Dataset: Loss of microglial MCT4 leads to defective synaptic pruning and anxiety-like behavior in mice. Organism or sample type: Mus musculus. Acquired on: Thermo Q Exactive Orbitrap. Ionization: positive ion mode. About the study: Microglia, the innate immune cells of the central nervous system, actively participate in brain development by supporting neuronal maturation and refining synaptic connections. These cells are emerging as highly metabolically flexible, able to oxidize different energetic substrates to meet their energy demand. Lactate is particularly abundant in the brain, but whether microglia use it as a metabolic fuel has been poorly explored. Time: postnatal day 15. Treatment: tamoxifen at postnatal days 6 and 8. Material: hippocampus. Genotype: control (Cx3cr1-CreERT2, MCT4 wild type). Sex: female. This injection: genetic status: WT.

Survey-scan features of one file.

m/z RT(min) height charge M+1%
267.041 0.66 1.3e6 - -
773.078 0.66 1.3e6 - -
259.059 0.66 1.3e6 - -
159.077 0.66 1.2e6 - -
517.070 0.66 1.2e6 - -
522.121 0.66 1.2e6 - -
273.018 0.66 1.1e6 - -
171.077 0.66 1.1e6 - -
116.034 0.66 9.9e5 - -
429.971 0.66 9.1e5 - -
148.061 0.66 2.4e8 1 5
162.113 0.66 8.7e7 1 7
102.055 0.66 1.0e7 1 4
523.105 0.66 4.4e6 - -
273.075 0.66 4.3e6 - -
149.058 0.66 9.0e5 - -
398.090 0.66 8.9e5 - -
295.114 0.66 8.4e5 - -
90.055 0.67 2.8e7 1 2
118.086 0.67 2.0e7 1 6
84.045 0.67 1.9e7 1 4
129.066 0.67 5.5e6 - -
170.043 0.67 2.1e6 - -
186.017 0.67 1.5e6 - -
315.143 0.67 9.0e5 - -
132.077 0.67 3.2e9 1 0
133.080 0.67 1.4e8 1 1
133.074 0.67 3.4e7 1 4
114.066 0.67 1.4e7 1 4
263.146 0.67 1.2e7 1 8
170.033 0.67 5.3e6 - -
249.156 0.67 4.1e6 1 9
154.059 0.67 2.9e6 - -
136.049 0.67 1.9e6 - -
220.968 0.67 1.5e6 - -
146.118 0.68 2.0e7 1 6
81.521 0.68 1.8e6 - -
324.059 0.68 1.4e6 - -
116.071 0.68 3.2e7 1 5
98.984 0.68 2.5e6 - -
664.117 0.68 2.3e6 - -
332.562 0.68 2.1e6 - -
70.065 0.68 1.6e6 - -
310.113 0.68 1.4e6 - -
348.071 0.69 8.3e7 1 10
83.060 0.69 1.4e7 - -
370.052 0.69 3.5e6 1 9
386.026 0.69 2.0e6 - -
695.134 0.69 1.9e6 - -
244.093 0.69 1.6e6 - -
222.012 0.69 1.2e6 - -
112.051 0.69 1.1e6 - -
141.066 0.69 1.1e6 - -
495.067 0.69 8.8e5 - -
74.097 0.69 8.3e5 - -
247.043 0.69 2.9e6 - -
136.062 0.70 4.3e6 1 4
655.155 0.70 1.1e6 - -
308.091 0.70 1.6e8 1 11
204.123 0.70 6.0e7 1 9
137.046 0.70 3.6e7 1 5
123.055 0.70 3.2e7 - -
160.133 0.70 2.3e7 1 8
268.104 0.70 1.8e7 1 11
118.086 0.70 1.6e7 - -
182.081 0.70 1.2e7 1 9
150.059 0.70 7.0e6 1 5
330.073 0.70 6.7e6 1 11
177.040 0.70 5.8e6 1 7
269.088 0.70 4.4e6 1 13
72.081 0.70 4.3e6 - -
136.076 0.70 3.6e6 - -
346.047 0.70 3.6e6 1 10
241.155 0.70 3.1e6 1 12
146.093 0.70 3.1e6 - -
84.044 0.70 3.1e6 - -
165.055 0.70 2.8e6 - -
248.149 0.70 2.5e6 - -
349.055 0.70 2.3e6 1 11
133.032 0.70 2.2e6 - -
141.019 0.70 1.7e6 - -
615.176 0.70 1.7e6 1 29
364.065 0.70 1.6e6 1 11
194.118 0.70 1.6e6 - -
192.160 0.70 1.6e6 - -
130.087 0.70 1.3e6 - -
271.985 0.70 1.1e6 - -
218.139 0.70 1.1e6 - -
307.044 0.70 1.1e6 - -
129.018 0.70 1.1e6 - -
119.049 0.70 1.1e6 - -
576.172 0.70 1.0e6 - -
229.155 0.70 9.5e5 - -
233.059 0.70 8.4e5 - -
147.044 0.70 8.3e5 - -
176.056 0.71 1.8e7 1 6
158.045 0.71 4.7e6 - -
214.011 0.71 2.0e6 1 11
149.024 0.71 1.2e6 - -
125.987 0.71 1.2e6 - -
291.070 0.71 1.2e6 - -
261.058 0.71 1.2e6 - -
313.012 0.71 1.0e6 - -
98.984 0.71 6.3e6 - -
83.061 0.72 1.6e7 - -
74.060 0.72 3.7e6 1 4
172.957 0.72 3.3e6 1 4
110.522 0.72 1.5e6 - -
140.011 0.72 9.3e5 - -
98.512 0.73 9.6e6 - -
90.526 0.73 6.4e6 - -
83.060 0.74 1.4e7 - -
132.102 0.74 6.7e6 1 6
86.097 0.74 1.7e6 - -
102.034 0.75 1.5e7 - -
113.964 0.75 8.4e6 - -
81.521 0.75 3.1e6 - -
124.059 0.75 1.8e6 - -
97.534 0.75 1.3e6 - -
127.980 0.76 4.2e6 1 3
89.507 0.76 3.9e6 - -
234.957 0.76 2.9e6 - -
169.006 0.76 2.0e6 - -
145.990 0.76 1.9e6 - -
218.984 0.76 1.4e6 - -
193.930 0.76 1.1e6 - -
105.520 0.76 9.7e5 - -
111.039 0.77 2.5e6 - -
110.522 0.78 1.6e6 - -
98.512 0.78 1.3e7 - -
81.521 0.78 3.1e6 - -
98.512 0.81 1.2e7 - -
81.521 0.81 2.8e6 - -
83.060 0.82 1.4e7 - -
307.083 0.82 1.1e6 2 25
176.056 0.83 1.9e7 1 6
198.038 0.83 1.7e7 1 6
158.045 0.83 5.1e6 1 5
271.001 0.83 2.4e6 1 10
148.532 0.83 2.2e6 - -
137.024 0.83 1.8e6 - -
195.029 0.83 1.5e6 - -
150.059 0.83 1.3e6 - -
405.023 0.83 1.1e6 1 13
255.029 0.83 9.9e5 1 11
227.012 0.84 4.7e6 1 7
159.969 0.84 2.5e6 - -
90.526 0.86 1.0e7 - -
268.104 0.86 2.4e6 1 11
81.521 0.88 2.9e6 - -
110.522 0.88 1.3e6 - -
113.964 0.88 1.4e7 - -
90.526 0.90 1.1e7 - -
98.512 0.91 1.6e7 - -
83.060 0.93 1.2e7 - -
182.082 0.93 1.8e6 - -
141.959 0.93 5.4e6 - -
89.507 0.93 4.0e6 - -
81.521 0.93 3.6e6 - -
159.969 0.93 2.9e6 - -
143.997 0.93 1.6e6 - -
90.526 0.95 1.1e7 - -
70.013 0.95 1.2e6 - -
305.098 0.95 2.0e6 1 12
327.080 0.95 9.8e5 1 13
137.046 0.96 6.2e6 1 4
291.070 0.96 1.4e6 1 10
269.088 0.96 1.2e6 1 10
89.507 0.97 3.7e6 - -
83.060 0.98 1.3e7 - -
86.097 0.99 1.2e6 1 5
113.964 0.99 1.5e7 - -
159.969 1.00 2.5e6 - -
90.526 1.00 1.3e7 - -
132.102 1.00 4.8e6 - -
102.034 1.01 1.9e7 - -
89.507 1.01 4.6e6 - -
98.512 1.01 1.6e7 - -
83.061 1.02 1.0e7 - -
98.512 1.02 1.8e7 - -
89.507 1.02 4.7e6 - -
83.060 1.03 1.3e7 - -
98.512 1.05 1.6e7 - -
113.964 1.08 1.6e7 - -
81.521 1.08 4.1e6 - -
159.969 1.08 2.4e6 - -
89.507 1.11 5.6e6 - -
90.526 1.11 1.3e7 - -
83.061 1.12 1.3e7 - -
98.512 1.13 1.7e7 - -
70.013 1.14 1.3e6 - -
166.087 1.14 2.9e6 - -
120.081 1.14 2.7e6 1 7
113.964 1.15 1.7e7 - -
89.507 1.15 5.7e6 - -
111.039 1.15 2.9e6 - -
99.531 1.15 2.8e6 - -
97.992 1.16 2.5e6 - -
83.060 1.16 1.5e7 - -
110.020 1.18 3.6e7 - -
